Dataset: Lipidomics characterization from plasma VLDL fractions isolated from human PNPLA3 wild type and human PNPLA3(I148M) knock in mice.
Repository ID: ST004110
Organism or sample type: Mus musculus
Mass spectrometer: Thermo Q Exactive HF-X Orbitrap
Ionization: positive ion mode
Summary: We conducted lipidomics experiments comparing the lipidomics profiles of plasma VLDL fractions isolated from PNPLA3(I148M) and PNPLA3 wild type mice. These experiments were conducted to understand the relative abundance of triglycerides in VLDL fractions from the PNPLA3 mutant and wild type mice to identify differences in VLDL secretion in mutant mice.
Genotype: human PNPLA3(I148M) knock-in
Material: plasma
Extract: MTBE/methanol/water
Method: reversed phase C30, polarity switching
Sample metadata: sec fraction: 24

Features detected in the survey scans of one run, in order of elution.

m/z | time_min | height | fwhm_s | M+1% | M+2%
961.8317 | 17.11 | 3.8e5 | 7 | 87 | -
987.8947 | 17.11 | 1.3e5 | 14 | - | -
782.6069 | 17.13 | 6.2e5 | 7 | 59 | 23
369.3516 | 17.13 | 5.3e5 | 12 | - | -
727.6833 | 17.13 | 1.7e5 | 4 | - | -
810.6854 | 17.14 | 5.7e5 | 5 | 49 | -
790.6333 | 17.14 | 3.5e5 | 11 | 48 | -
549.4848 | 17.14 | 2.1e5 | 11 | - | -
578.5708 | 17.14 | 1.5e5 | 62 | - | -
281.1723 | 17.16 | 1.8e5 | 145 | - | -
420.3321 | 17.16 | 1.7e5 | 128 | - | -
209.1649 | 17.16 | 1.5e5 | 34 | - | -
207.1493 | 17.16 | 1.3e5 | 21 | - | -
258.1562 | 17.16 | 1.3e5 | 17 | - | -
817.6522 | 17.17 | 1.9e5 | 15 | - | -
1071.9397 | 17.17 | 1.5e5 | 10 | - | -
748.5217 | 17.17 | 1.3e5 | 27 | - | -
293.1724 | 17.17 | 1.3e5 | 57 | - | -
246.1014 | 17.19 | 6.0e5 | 440 | - | -
577.5684 | 17.19 | 3.5e5 | 161 | - | -
809.6522 | 17.19 | 3.3e5 | 9 | - | -
800.6536 | 17.19 | 2.3e5 | 14 | 60 | -
235.1302 | 17.19 | 2.3e5 | 176 | - | -
503.4939 | 17.19 | 2.0e5 | 116 | - | -
211.0927 | 17.19 | 1.9e5 | 177 | - | -
408.3324 | 17.19 | 1.6e5 | 70 | - | -
761.6717 | 17.19 | 1.6e5 | 8 | - | -
228.1457 | 17.19 | 1.4e5 | 18 | - | -
716.5527 | 17.23 | 1.4e5 | 33 | - | -
717.6145 | 17.25 | 1.7e5 | 98 | - | -
265.2387 | 17.26 | 2.0e5 | 343 | - | -
372.2803 | 17.26 | 1.4e5 | 42 | - | -
405.1257 | 17.26 | 1.3e5 | 4 | - | -
315.1226 | 17.26 | 1.3e5 | 44 | - | -
295.2243 | 17.28 | 1.5e5 | 60 | - | -
302.2337 | 17.28 | 1.3e5 | 44 | - | -
758.5695 | 17.29 | 1.9e5 | 11 | - | -
453.3255 | 17.29 | 1.8e5 | 358 | - | -
758.6064 | 17.30 | 2.7e5 | 7 | 52 | -
274.2015 | 17.32 | 1.4e5 | 25 | - | -
784.6674 | 17.33 | 5.7e5 | 7 | 48 | -
257.1360 | 17.33 | 1.6e5 | 179 | - | -
740.5789 | 17.33 | 1.4e5 | 25 | - | -
390.2981 | 17.33 | 1.3e5 | 26 | - | -
456.4204 | 17.35 | 1.7e5 | 10 | - | -
241.0697 | 17.35 | 1.7e5 | 19 | - | -
578.5708 | 17.36 | 1.6e5 | 44 | - | -
263.1866 | 17.36 | 1.3e5 | 17 | - | -
240.1900 | 17.38 | 1.5e5 | 29 | - | -
759.6740 | 17.38 | 1.3e5 | 9 | - | -
405.1258 | 17.39 | 1.3e5 | 12 | - | -
542.4270 | 17.41 | 1.5e5 | 190 | - | -
230.1752 | 17.42 | 1.4e5 | 49 | - | -
816.7024 | 17.42 | 1.3e5 | 4 | - | -
437.1935 | 17.44 | 1.6e5 | 33 | - | -
770.6904 | 17.44 | 1.5e5 | 14 | - | -
240.1809 | 17.44 | 1.3e5 | 32 | - | -
593.5983 | 17.47 | 3.2e5 | 7 | 48 | -
222.1349 | 17.47 | 1.3e5 | 26 | - | -
615.5808 | 17.48 | 2.5e5 | 7 | 61 | -
333.2398 | 17.48 | 1.6e5 | 50 | - | -
520.3336 | 17.50 | 1.5e5 | 8 | - | -
689.6439 | 17.50 | 1.3e5 | 11 | - | -
216.1458 | 17.50 | 1.3e5 | 17 | - | -
252.1811 | 17.51 | 1.8e5 | 255 | - | -
279.1576 | 17.51 | 1.5e5 | 20 | - | -
266.1476 | 17.51 | 1.4e5 | 15 | - | -
335.2192 | 17.51 | 1.3e5 | 72 | - | -
207.1493 | 17.51 | 1.3e5 | 13 | - | -
372.2804 | 17.55 | 1.6e5 | 16 | - | -
679.6356 | 17.55 | 1.3e5 | 8 | - | -
215.1756 | 17.57 | 1.4e5 | 114 | - | -
497.4248 | 17.57 | 1.3e5 | 21 | - | -
246.1204 | 17.57 | 1.3e5 | 26 | - | -
1033.3054 | 17.60 | 2.1e5 | 4 | 98 | 93
1051.3166 | 17.60 | 1.9e5 | 4 | 93 | -
1008.2910 | 17.61 | 2.1e5 | 4 | 92 | -
1007.2902 | 17.61 | 2.0e5 | 4 | - | -
294.9390 | 17.61 | 1.5e5 | 43 | - | -
956.8762 | 17.63 | 1.7e5 | 5 | 72 | -
271.1764 | 17.63 | 1.4e5 | 11 | - | -
339.2141 | 17.63 | 1.4e5 | 41 | - | -
919.8812 | 17.66 | 1.9e5 | 6 | - | -
211.0927 | 17.66 | 1.5e5 | 12 | - | -
243.0194 | 17.66 | 1.4e5 | 35 | - | -
513.4200 | 17.67 | 1.3e5 | 30 | - | -
267.1570 | 17.69 | 1.7e5 | 351 | - | -
689.6435 | 17.69 | 1.4e5 | 11 | - | -
564.5365 | 17.70 | 1.7e5 | 161 | - | -
321.2643 | 17.70 | 1.5e5 | 20 | - | -
592.5678 | 17.72 | 1.3e5 | 19 | - | -
279.1573 | 17.73 | 1.3e5 | 6 | - | -
987.8469 | 17.74 | 1.8e5 | 5 | - | -
323.1455 | 17.74 | 1.6e5 | 266 | - | -
337.1377 | 17.74 | 1.5e5 | 7 | - | -
245.1721 | 17.74 | 1.4e5 | 43 | - | -
546.2857 | 17.74 | 1.3e5 | 27 | - | -
965.8646 | 17.74 | 1.3e5 | 5 | - | -
676.6035 | 17.76 | 3.5e5 | 6 | 52 | -
289.1168 | 17.76 | 1.4e5 | 6 | - | -
408.3326 | 17.76 | 1.3e5 | 25 | - | -
409.2551 | 17.77 | 1.4e5 | 94 | - | -
373.1833 | 17.77 | 1.3e5 | 20 | - | -
265.0036 | 17.79 | 1.7e5 | 278 | - | -
207.1494 | 17.79 | 1.3e5 | 16 | - | -
770.6907 | 17.79 | 1.3e5 | 15 | - | -
671.6422 | 17.79 | 1.3e5 | 11 | - | -
726.6116 | 17.82 | 1.6e5 | 77 | - | -
228.1457 | 17.82 | 1.5e5 | 20 | - | -
637.6251 | 17.82 | 1.4e5 | 33 | - | -
264.1812 | 17.82 | 1.3e5 | 33 | - | -
291.2538 | 17.83 | 1.5e5 | 140 | - | -
340.3323 | 17.83 | 1.4e5 | 35 | - | -
497.4247 | 17.83 | 1.3e5 | 13 | - | -
341.2299 | 17.83 | 1.3e5 | 7 | - | -
337.1380 | 17.86 | 1.4e5 | 6 | - | -
211.0927 | 17.88 | 1.6e5 | 14 | - | -
217.1198 | 17.88 | 1.4e5 | 4 | - | -
541.4509 | 17.88 | 1.3e5 | 14 | - | -
272.1858 | 17.88 | 1.3e5 | 10 | - | -
533.5411 | 17.89 | 4.2e5 | 167 | - | -
248.1869 | 17.89 | 1.5e5 | 18 | - | -
240.1531 | 17.89 | 1.3e5 | 44 | - | -
1055.9447 | 17.92 | 4.5e5 | 7 | 72 | -
1026.9331 | 17.92 | 2.3e5 | 4 | - | -
1011.9175 | 17.93 | 1.6e5 | 6 | - | -
744.5932 | 17.95 | 2.2e5 | 6 | - | -
259.1518 | 17.95 | 1.5e5 | 16 | - | -
429.3191 | 17.95 | 1.4e5 | 24 | - | -
311.1448 | 17.95 | 1.4e5 | 32 | - | -
293.2088 | 17.95 | 1.4e5 | 23 | - | -
270.1559 | 17.95 | 1.2e5 | 40 | - | -
563.5338 | 17.96 | 4.4e5 | 93 | - | -
630.6191 | 17.96 | 2.6e5 | 5 | - | -
476.3070 | 17.96 | 1.4e5 | 21 | - | -
243.0194 | 17.96 | 1.4e5 | 17 | - | -
430.3644 | 17.96 | 1.3e5 | 13 | - | -
293.1970 | 17.96 | 1.3e5 | 11 | - | -
670.6096 | 17.98 | 3.1e5 | 6 | 68 | -
513.4201 | 17.98 | 1.4e5 | 36 | - | -
263.1867 | 17.98 | 1.3e5 | 18 | - | -
204.1239 | 18.01 | 1.3e5 | 21 | - | -
235.1916 | 18.03 | 1.3e5 | 23 | - | -
717.6145 | 18.04 | 1.6e5 | 35 | - | -
392.2880 | 18.04 | 1.4e5 | 20 | - | -
759.6737 | 18.05 | 1.5e5 | 23 | - | -
337.1382 | 18.05 | 1.5e5 | 9 | - | -
679.6358 | 18.05 | 1.4e5 | 29 | - | -
266.1476 | 18.05 | 1.3e5 | 32 | - | -
216.1596 | 18.05 | 1.3e5 | 6 | - | -
245.1722 | 18.07 | 1.3e5 | 12 | - | -
329.1934 | 18.08 | 2.2e5 | 309 | - | -
378.3212 | 18.08 | 1.4e5 | 16 | - | -
760.5826 | 18.10 | 1.2e5 | 8 | - | -
207.1604 | 18.11 | 3.5e5 | 367 | - | -
248.1868 | 18.11 | 1.4e5 | 14 | - | -
719.6470 | 18.13 | 4.2e5 | 12 | 38 | -
714.6887 | 18.13 | 2.7e5 | 8 | - | -
1125.3351 | 18.13 | 2.3e5 | 5 | 83 | 77
453.3983 | 18.13 | 1.7e5 | 102 | - | -
1108.3258 | 18.13 | 1.6e5 | 4 | 99 | -
1081.3096 | 18.13 | 1.6e5 | 4 | 85 | -
751.6335 | 18.13 | 1.5e5 | 11 | - | -
761.6721 | 18.13 | 1.5e5 | 44 | - | -
476.3070 | 18.13 | 1.3e5 | 8 | - | -
644.5958 | 18.14 | 3.3e5 | 5 | - | -
605.5999 | 18.14 | 3.0e5 | 134 | - | -
604.6035 | 18.14 | 2.7e5 | 5 | - | -
1083.3080 | 18.14 | 2.0e5 | 4 | - | -
281.1598 | 18.14 | 1.3e5 | 12 | - | -
278.1603 | 18.19 | 1.3e5 | 18 | - | -
263.1867 | 18.19 | 1.3e5 | 4 | - | -
339.2141 | 18.25 | 1.4e5 | 8 | - | -
295.2243 | 18.25 | 1.4e5 | 14 | - | -
208.1546 | 18.25 | 1.3e5 | 8 | - | -
392.2880 | 18.25 | 1.3e5 | 14 | - | -
378.3207 | 18.30 | 1.6e5 | 9 | - | -
297.2035 | 18.30 | 1.6e5 | 87 | - | -
279.1577 | 18.30 | 1.6e5 | 38 | - | -
414.2701 | 18.30 | 1.5e5 | 21 | - | -
265.1325 | 18.31 | 1.6e5 | 22 | - | -
770.6906 | 18.31 | 1.5e5 | 24 | - | -
311.1447 | 18.31 | 1.4e5 | 12 | - | -
814.7142 | 18.31 | 1.3e5 | 4 | - | -
837.6827 | 18.32 | 2.1e5 | 10 | - | -
740.5788 | 18.32 | 1.5e5 | 14 | - | -
204.1239 | 18.32 | 1.4e5 | 13 | - | -
274.2014 | 18.32 | 1.3e5 | 15 | - | -
812.6983 | 18.34 | 3.0e5 | 5 | 48 | -
534.5445 | 18.34 | 1.8e5 | 159 | - | -
766.7166 | 18.35 | 1.7e5 | 14 | - | -
323.1827 | 18.35 | 1.6e5 | 65 | - | -
321.2643 | 18.35 | 1.5e5 | 11 | - | -
277.2022 | 18.35 | 1.5e5 | 15 | - | -
337.1381 | 18.35 | 1.5e5 | 12 | - | -
240.1706 | 18.35 | 1.4e5 | 18 | - | -
340.3324 | 18.35 | 1.4e5 | 30 | - | -
261.2426 | 18.35 | 1.4e5 | 5 | - | -
333.2399 | 18.37 | 1.4e5 | 34 | - | -
341.2299 | 18.37 | 1.4e5 | 17 | - | -
222.1713 | 18.37 | 1.3e5 | 13 | - | -
409.2550 | 18.38 | 1.5e5 | 19 | - | -
517.5098 | 18.38 | 1.4e5 | 30 | - | -
264.1811 | 18.41 | 1.4e5 | 11 | - | -
243.0195 | 18.41 | 1.3e5 | 38 | - | -
240.1899 | 18.43 | 1.4e5 | 14 | - | -
1055.9454 | 18.45 | 6.7e5 | 8 | 68 | 31
1052.9482 | 18.45 | 2.0e5 | 8 | - | -
224.1501 | 18.45 | 1.8e5 | 112 | - | -
592.5679 | 18.45 | 1.5e5 | 23 | - | -
216.1595 | 18.45 | 1.4e5 | 54 | - | -
248.1869 | 18.45 | 1.2e5 | 11 | - | -
1026.9308 | 18.46 | 3.7e5 | 6 | 49 | -
224.9187 | 18.46 | 1.4e5 | 64 | - | -
266.1477 | 18.46 | 1.3e5 | 20 | - | -
1011.9170 | 18.48 | 2.0e5 | 8 | 83 | -
1025.9337 | 18.48 | 1.6e5 | 5 | - | -
210.0985 | 18.48 | 1.4e5 | 7 | - | -
204.1240 | 18.48 | 1.3e5 | 9 | - | -
277.0694 | 18.49 | 2.2e5 | 227 | - | -
209.1649 | 18.49 | 1.4e5 | 13 | - | -
531.5257 | 18.49 | 1.4e5 | 8 | - | -
341.1118 | 18.49 | 1.3e5 | 8 | - | -
496.3851 | 18.49 | 1.3e5 | 22 | - | -
1051.9496 | 18.49 | 1.3e5 | 5 | - | -
210.1796 | 18.50 | 1.9e5 | 256 | - | -
392.2881 | 18.50 | 1.4e5 | 13 | - | -
413.3239 | 18.50 | 1.3e5 | 12 | - | -
343.2459 | 18.50 | 1.3e5 | 25 | - | -
606.6022 | 18.52 | 1.4e5 | 42 | - | -
365.1925 | 18.53 | 1.4e5 | 33 | - | -
281.1600 | 18.55 | 1.4e5 | 8 | - | -
278.2690 | 18.55 | 1.3e5 | 8 | - | -
536.5232 | 18.56 | 1.5e5 | 28 | - | -
457.2774 | 18.58 | 2.1e5 | 333 | - | -
562.5758 | 18.59 | 1.6e5 | 62 | - | -
429.3190 | 18.61 | 1.3e5 | 56 | - | -
340.3324 | 18.62 | 1.3e5 | 14 | - | -
261.1962 | 18.62 | 1.3e5 | 7 | - | -
636.6298 | 18.64 | 3.8e5 | 8 | - | -
295.1878 | 18.64 | 2.7e5 | 264 | - | -
637.6296 | 18.64 | 2.6e5 | 8 | - | -
995.9129 | 18.64 | 1.6e5 | 4 | - | -
263.1867 | 18.64 | 1.4e5 | 27 | - | -
251.1254 | 18.64 | 1.3e5 | 11 | - | -
278.2690 | 18.64 | 1.3e5 | 5 | - | -
213.1097 | 18.67 | 3.9e5 | 348 | - | -
369.2978 | 18.67 | 2.2e5 | 254 | - | -
356.2854 | 18.67 | 2.0e5 | 133 | - | -
311.1448 | 18.67 | 1.3e5 | 12 | - | -
531.5255 | 18.68 | 1.5e5 | 44 | - | -
785.6890 | 18.68 | 1.4e5 | 14 | - | -
357.1521 | 18.68 | 1.4e5 | 9 | - | -
272.1857 | 18.68 | 1.4e5 | 52 | - | -
225.2075 | 18.68 | 1.3e5 | 10 | - | -
213.1711 | 18.71 | 1.9e5 | 253 | - | -
240.1708 | 18.71 | 1.4e5 | 11 | - | -
341.1118 | 18.71 | 1.4e5 | 9 | - | -
240.1532 | 18.71 | 1.3e5 | 18 | - | -
766.7177 | 18.72 | 1.3e5 | 17 | - | -
204.1240 | 18.72 | 1.3e5 | 8 | - | -
212.1759 | 18.74 | 1.4e5 | 22 | - | -
443.3345 | 18.75 | 3.0e5 | 328 | - | -
263.1494 | 18.77 | 1.5e5 | 49 | - | -
617.6350 | 18.77 | 1.4e5 | 37 | - | -
222.1349 | 18.77 | 1.3e5 | 35 | - | -
413.3239 | 18.77 | 1.3e5 | 5 | - | -
740.5787 | 18.78 | 1.6e5 | 28 | - | -
372.2803 | 18.80 | 1.8e5 | 110 | - | -
252.1811 | 18.80 | 1.6e5 | 65 | - | -
513.4201 | 18.80 | 1.4e5 | 37 | - | -
302.2338 | 18.80 | 1.4e5 | 30 | - | -
328.2540 | 18.81 | 4.7e5 | 277 | - | -
452.3584 | 18.81 | 1.8e5 | 162 | - | -
408.3326 | 18.81 | 1.4e5 | 41 | - | -
278.1603 | 18.81 | 1.3e5 | 17 | - | -
392.2881 | 18.81 | 1.2e5 | 18 | - | -
309.2035 | 18.83 | 1.8e5 | 270 | - | -
679.6358 | 18.83 | 1.6e5 | 18 | - | -
259.1519 | 18.84 | 1.6e5 | 22 | - | -
251.2231 | 18.84 | 1.4e5 | 4 | - | -
299.1099 | 18.86 | 4.7e5 | 330 | - | -
378.3212 | 18.86 | 1.6e5 | 38 | - | -
270.1561 | 18.86 | 1.3e5 | 11 | - | -
888.7090 | 18.87 | 2.7e5 | 6 | 68 | -
341.1571 | 18.87 | 1.4e5 | 18 | - | -
261.1962 | 18.87 | 1.2e5 | 7 | - | -
309.1306 | 18.88 | 1.7e5 | 148 | - | -
323.2191 | 18.88 | 1.6e5 | 43 | - | -
964.7412 | 18.90 | 2.0e5 | 5 | 83 | -
215.1755 | 18.90 | 1.7e5 | 36 | - | -
496.3850 | 18.90 | 1.5e5 | 25 | - | -
337.1606 | 18.90 | 1.5e5 | 10 | - | -
1014.7559 | 18.91 | 3.6e5 | 5 | 82 | -
680.5789 | 18.91 | 3.0e5 | 263 | - | -
251.1255 | 18.91 | 1.3e5 | 4 | - | -
229.1048 | 18.93 | 1.8e5 | 99 | - | -
240.1900 | 18.93 | 1.6e5 | 44 | - | -
297.2035 | 18.93 | 1.3e5 | 40 | - | -
760.8647 | 18.96 | 1.6e5 | 4 | - | -
838.6933 | 18.96 | 1.6e5 | 12 | - | -
335.2191 | 18.96 | 1.4e5 | 30 | - | -
385.2927 | 18.97 | 2.0e5 | 282 | - | -
241.0698 | 18.97 | 1.8e5 | 37 | - | -
266.1477 | 18.97 | 1.4e5 | 18 | - | -
230.1752 | 18.97 | 1.4e5 | 46 | - | -
735.6381 | 18.99 | 1.6e5 | 77 | - | -
497.4247 | 18.99 | 1.6e5 | 29 | - | -
381.3405 | 19.00 | 1.5e5 | 21 | - | -
277.2022 | 19.00 | 1.3e5 | 29 | - | -
293.2087 | 19.03 | 1.6e5 | 28 | - | -
209.1649 | 19.03 | 1.4e5 | 52 | - | -
231.1350 | 19.05 | 1.7e5 | 107 | - | -
672.6271 | 19.06 | 5.7e5 | 5 | 42 | -
632.6340 | 19.06 | 3.1e5 | 5 | - | -
633.6320 | 19.06 | 2.9e5 | 18 | 57 | -
231.1201 | 19.06 | 2.4e5 | 209 | - | -
373.1834 | 19.06 | 1.5e5 | 12 | - | -
211.1443 | 19.06 | 1.5e5 | 14 | - | -
549.5367 | 19.06 | 1.5e5 | 29 | - | -
278.2690 | 19.06 | 1.3e5 | 7 | - | -
221.1013 | 19.08 | 1.8e5 | 144 | - | -
294.9390 | 19.08 | 1.7e5 | 74 | - | -
689.6434 | 19.08 | 1.5e5 | 54 | - | -
364.3056 | 19.08 | 1.3e5 | 16 | - | -
746.6619 | 19.08 | 1.3e5 | 6 | - | -
432.2807 | 19.09 | 2.0e5 | 257 | - | -
337.2345 | 19.09 | 1.8e5 | 329 | - | -
384.3474 | 19.09 | 1.8e5 | 291 | - | -
240.1531 | 19.09 | 1.3e5 | 13 | - | -
204.1239 | 19.10 | 1.3e5 | 18 | - | -
945.6956 | 19.12 | 6.5e5 | 6 | 76 | 26
700.6072 | 19.12 | 3.5e5 | 127 | - | -
297.1672 | 19.12 | 2.1e5 | 106 | - | -
291.2539 | 19.12 | 1.5e5 | 34 | - | -
801.4951 | 19.12 | 1.4e5 | 32 | - | -
333.2398 | 19.12 | 1.4e5 | 46 | - | -
864.7088 | 19.13 | 5.0e5 | 9 | - | -
865.7117 | 19.13 | 4.6e5 | 8 | - | -
914.7238 | 19.13 | 2.6e5 | 8 | - | -
243.1566 | 19.13 | 2.5e5 | 61 | - | -
592.5675 | 19.13 | 2.1e5 | 43 | - | -
1011.7773 | 19.13 | 1.8e5 | 4 | 99 | -
869.6643 | 19.13 | 1.7e5 | 7 | - | -
246.1204 | 19.13 | 1.7e5 | 93 | - | -
406.2931 | 19.13 | 1.6e5 | 51 | - | -
263.1867 | 19.13 | 1.4e5 | 18 | - | -
212.1758 | 19.13 | 1.4e5 | 20 | - | -
340.3324 | 19.13 | 1.4e5 | 35 | - | -
210.0986 | 19.13 | 1.3e5 | 30 | - | -
995.7108 | 19.15 | 2.6e5 | 5 | 76 | -
261.2425 | 19.16 | 1.4e5 | 20 | - | -
659.5144 | 19.16 | 1.4e5 | 18 | - | -
202.1439 | 19.18 | 4.8e5 | 622 | - | -
1040.7713 | 19.18 | 4.3e5 | 5 | 61 | -
1017.8941 | 19.18 | 3.6e5 | 5 | 71 | -
227.1869 | 19.18 | 2.5e5 | 390 | - | -
995.9126 | 19.18 | 2.5e5 | 6 | 68 | -
915.7286 | 19.18 | 2.0e5 | 6 | - | -
309.2035 | 19.18 | 1.8e5 | 19 | - | -
267.1569 | 19.18 | 1.7e5 | 73 | - | -
210.1701 | 19.18 | 1.3e5 | 15 | - | -
329.1572 | 19.18 | 1.3e5 | 9 | - | -
591.5653 | 19.19 | 4.0e5 | 111 | - | -
713.6566 | 19.19 | 1.7e5 | 77 | - | -
204.1242 | 19.19 | 1.3e5 | 4 | - | -
766.7179 | 19.19 | 1.3e5 | 13 | - | -
415.3033 | 19.24 | 3.0e5 | 258 | - | -
343.2459 | 19.24 | 1.3e5 | 36 | - | -
341.2662 | 19.25 | 3.9e5 | 263 | - | -
817.6110 | 19.27 | 6.3e5 | 5 | 59 | -
795.6296 | 19.27 | 2.3e5 | 4 | - | -
261.1962 | 19.27 | 1.5e5 | 10 | - | -
477.4784 | 19.27 | 1.5e5 | 12 | - | -
535.5027 | 19.27 | 1.5e5 | 7 | - | -
305.1575 | 19.27 | 1.4e5 | 5 | - | -
692.6157 | 19.27 | 1.4e5 | 5 | - | -
235.1915 | 19.27 | 1.4e5 | 17 | - | -
311.1446 | 19.27 | 1.4e5 | 13 | - | -
335.2192 | 19.27 | 1.4e5 | 11 | - | -
339.2140 | 19.27 | 1.4e5 | 54 | - | -
413.3236 | 19.27 | 1.3e5 | 8 | - | -
291.2538 | 19.28 | 1.4e5 | 15 | - | -
287.1466 | 19.30 | 2.4e5 | 181 | - | -
275.1466 | 19.30 | 1.3e5 | 11 | - | -
496.3850 | 19.31 | 1.6e5 | 21 | - | -
414.2698 | 19.32 | 1.7e5 | 57 | - | -
921.6949 | 19.35 | 5.5e5 | 6 | 53 | -
219.0860 | 19.35 | 1.7e5 | 110 | - | -
214.1802 | 19.35 | 1.7e5 | 112 | - | -
293.1722 | 19.35 | 1.5e5 | 40 | - | -
740.7009 | 19.35 | 1.5e5 | 19 | - | -
271.1765 | 19.35 | 1.4e5 | 10 | - | -
258.1562 | 19.35 | 1.4e5 | 90 | - | -
987.7770 | 19.35 | 1.3e5 | 8 | - | -
1037.7931 | 19.37 | 6.7e5 | 5 | 69 | 31
257.1607 | 19.37 | 2.2e5 | 216 | - | -
987.6842 | 19.37 | 2.2e5 | 5 | 93 | -
323.1827 | 19.37 | 1.9e5 | 38 | - | -
746.6619 | 19.37 | 1.5e5 | 11 | - | -
